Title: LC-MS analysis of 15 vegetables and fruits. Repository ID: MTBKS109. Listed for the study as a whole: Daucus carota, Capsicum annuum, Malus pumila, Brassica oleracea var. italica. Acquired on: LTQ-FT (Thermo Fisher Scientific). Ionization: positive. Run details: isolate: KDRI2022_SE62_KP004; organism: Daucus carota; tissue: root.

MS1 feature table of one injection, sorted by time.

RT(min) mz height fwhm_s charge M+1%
88.15 419.206 1.4e4 21 - -
88.15 279.231 1.2e4 33 - -
88.15 441.188 1.0e4 21 - -
88.15 522.286 9.4e3 25 - -
88.15 921.253 7.5e3 54 - -
88.15 279.160 3.2e3 22 - -
88.20 640.560 7.2e3 100 - -
88.20 681.487 5.0e3 26 - -
88.26 254.102 7.2e3 248 - -
88.31 324.207 1.8e4 437 - -
88.31 480.300 8.2e3 54 - -
88.37 391.284 7.9e3 220 - -
88.37 967.411 7.5e3 32 - -
88.44 410.254 6.0e4 23 1 23
88.44 415.209 1.4e4 20 - -
88.51 233.153 1.5e4 23 - -
88.51 438.287 1.2e4 19 - -
88.51 424.271 1.1e4 23 - -
88.51 431.185 8.6e3 23 - -
88.51 441.877 7.0e3 27 - -
88.57 380.243 1.0e4 19 - -
88.57 381.244 8.8e3 113 - -
88.57 323.240 7.4e3 166 - -
88.57 847.069 5.9e3 44 - -
88.57 327.079 5.0e3 15 - -
88.57 171.077 2.3e3 23 - -
88.64 238.071 5.8e3 108 - -
88.64 1120.591 5.4e3 34 - -
88.64 694.487 5.1e3 47 - -
88.80 615.793 7.4e3 114 - -
88.80 346.284 5.2e3 160 - -
88.80 845.074 4.7e3 48 - -
88.87 344.270 3.7e3 40 - -
88.91 708.489 9.3e3 25 - -
88.97 286.216 8.3e3 18 - -
88.97 227.179 8.1e3 22 - -
88.97 743.204 7.4e3 81 - -
88.97 327.242 3.7e3 15 - -
89.03 396.185 8.3e3 22 - -
89.03 959.662 7.7e3 25 - -
89.03 254.089 4.3e3 142 - -
89.10 279.195 2.3e4 25 - -
89.10 235.169 7.9e3 17 - -
89.10 352.247 7.6e3 22 - -
89.10 219.076 4.0e3 25 - -
89.23 249.206 1.3e4 480 - -
89.23 299.240 5.0e3 78 - -
89.28 664.459 1.4e4 45 1 39
89.28 414.230 3.0e3 37 - -
89.33 283.263 5.9e3 167 - -
89.33 279.127 3.9e3 19 - -
89.33 476.291 3.2e3 24 - -
89.37 271.227 6.7e3 23 - -
89.37 428.338 4.5e3 37 - -
89.37 352.302 4.1e3 49 - -
89.37 426.289 4.0e3 33 - -
89.43 311.222 3.9e3 41 - -
89.48 506.324 2.5e4 30 1 37
89.48 921.249 8.0e3 129 - -
89.48 640.551 5.6e3 38 - -
89.48 520.341 4.1e3 38 - -
89.53 675.749 1.8e4 26 - -
89.53 410.239 4.3e3 68 - -
89.73 338.341 4.2e3 138 - -
89.86 581.151 6.1e3 63 - -
89.86 694.498 4.2e3 24 - -
89.92 681.480 5.1e3 77 - -
89.98 576.408 8.3e3 23 - -
89.98 301.292 4.9e3 24 - -
89.98 428.335 4.4e3 20 - -
90.04 468.307 9.3e3 23 - -
90.04 670.711 7.3e3 53 - -
90.10 748.640 1.2e4 45 - -
90.10 964.826 1.2e4 35 - -
90.10 329.288 9.2e3 162 - -
90.17 668.605 4.7e3 52 - -
90.25 962.240 1.4e4 50 - -
90.25 518.326 1.1e4 34 - -
90.25 959.685 8.0e3 35 - -
90.25 845.080 7.2e3 51 - -
90.25 645.582 3.5e3 23 - -
90.37 675.750 2.3e4 15 - -
90.37 967.420 1.2e4 57 - -
90.43 691.418 5.5e4 27 1 45
90.43 991.671 4.0e4 32 1 47
90.43 686.461 2.0e4 19 - -
90.43 747.085 1.7e4 69 - -
90.43 610.565 1.2e4 155 - -
90.43 674.481 1.1e4 160 - -
90.43 889.255 6.8e3 62 - -
90.43 452.302 6.7e3 20 - -
90.49 419.290 6.6e4 31 1 28
90.49 217.158 5.0e4 27 1 17
90.49 398.230 4.5e4 27 1 25
90.49 405.275 2.1e4 31 - -
90.49 366.263 2.1e4 31 - -
90.49 207.174 2.0e4 27 - -
90.49 380.279 1.9e4 28 - -
90.49 189.164 1.4e4 27 - -
90.49 276.195 1.3e4 23 - -
90.49 707.392 1.3e4 19 - -
90.49 252.196 1.2e4 27 - -
90.49 808.627 1.1e4 33 - -
90.49 654.531 5.0e3 78 - -
90.55 574.319 1.0e4 44 - -
90.63 615.791 1.0e4 99 - -
90.63 681.491 6.5e3 44 - -
90.70 534.295 1.1e4 65 - -
90.70 373.240 2.9e3 60 - -
90.77 959.665 7.0e3 22 - -
90.77 749.428 5.3e3 25 - -
90.92 357.243 4.4e3 38 - -
91.00 921.260 9.9e3 25 - -
91.07 382.260 2.1e4 16 - -
91.07 305.211 1.2e4 21 - -
91.13 522.356 1.8e4 48 - -
91.13 843.093 1.4e4 26 - -
91.13 664.454 1.0e4 55 - -
91.13 743.204 7.3e3 304 - -
91.20 284.201 9.8e3 34 - -
91.20 966.120 4.1e3 30 - -
91.27 282.279 7.5e4 30 1 19
91.27 300.290 3.2e4 30 1 21
91.27 437.374 1.5e4 26 - -
91.27 847.064 6.5e3 39 - -
91.34 295.227 2.7e4 22 - -
91.34 277.216 1.8e4 22 - -
91.34 277.179 8.9e3 26 - -
91.34 338.341 4.6e3 48 - -
91.34 510.291 4.5e3 41 - -
91.43 428.337 7.2e3 62 - -
91.43 327.243 6.3e3 21 - -
91.43 352.197 3.2e3 35 - -
91.50 286.216 5.4e4 21 1 21
91.50 422.200 1.1e4 16 - -
91.50 512.274 5.5e3 58 - -
91.50 399.255 4.1e3 39 - -
91.50 380.230 3.6e3 41 - -
91.57 964.824 1.2e4 166 - -
91.57 447.214 3.9e3 39 - -
91.69 748.641 1.3e4 85 - -
91.69 504.319 7.0e3 30 - -
91.69 670.714 6.0e3 22 - -
91.69 245.190 3.5e3 40 - -
91.75 645.584 6.1e3 36 - -
91.75 383.260 5.7e3 50 - -
91.75 695.489 5.2e3 16 - -
91.80 358.277 7.4e3 17 - -
91.80 281.247 6.1e3 102 - -
91.80 410.240 4.7e3 38 - -
91.85 376.288 1.4e4 36 - -
91.85 644.591 1.1e4 80 - -
91.85 466.267 4.2e3 62 - -
91.90 889.250 6.9e3 75 - -
91.96 532.351 4.5e3 105 - -
92.03 282.279 6.0e4 35 1 19
92.03 487.296 1.1e4 76 - -
92.03 325.256 7.8e3 253 - -
92.03 450.288 6.5e3 16 - -
92.03 751.767 5.9e3 19 - -
92.03 653.601 4.4e3 62 - -
92.10 300.289 2.8e4 28 1 22
92.10 959.667 8.3e3 29 - -
92.10 471.215 6.3e3 16 - -
92.10 641.566 4.6e3 113 - -
92.10 238.071 4.0e3 110 - -
92.17 675.749 1.8e4 148 - -
92.17 389.111 8.0e3 17 - -
92.17 518.339 6.4e3 70 - -
92.17 381.242 5.8e3 42 - -
92.17 354.931 3.5e3 52 - -
92.23 695.499 4.7e3 29 - -
92.27 747.087 1.3e4 125 - -
92.32 664.454 1.1e4 35 - -
92.32 709.513 4.0e3 20 - -
92.38 581.150 7.5e3 129 - -
92.38 447.219 3.9e3 30 - -
92.38 528.306 3.1e3 28 - -
92.44 750.202 1.6e4 116 - -
92.44 415.231 4.0e3 61 - -
92.44 373.238 3.2e3 36 - -
92.44 484.279 2.8e3 30 - -
92.49 522.249 3.2e4 17 1 30
92.49 505.223 2.0e4 21 - -
92.49 536.265 1.8e4 17 - -
92.49 653.523 1.0e4 482 - -
92.49 237.086 2.7e3 23 - -
92.60 468.281 3.7e3 30 - -
92.67 967.422 1.0e4 113 - -
92.67 674.481 9.1e3 64 - -
92.67 668.611 5.7e3 26 - -
92.67 839.162 5.6e3 21 - -
92.67 401.290 3.0e3 26 - -
92.73 313.238 3.6e3 37 - -
92.78 410.241 4.2e3 28 - -
92.82 259.169 7.3e3 20 - -
92.82 428.336 5.2e3 41 - -
92.87 748.641 1.3e4 61 - -
92.87 386.233 5.6e3 18 - -
92.87 392.231 4.0e3 38 - -
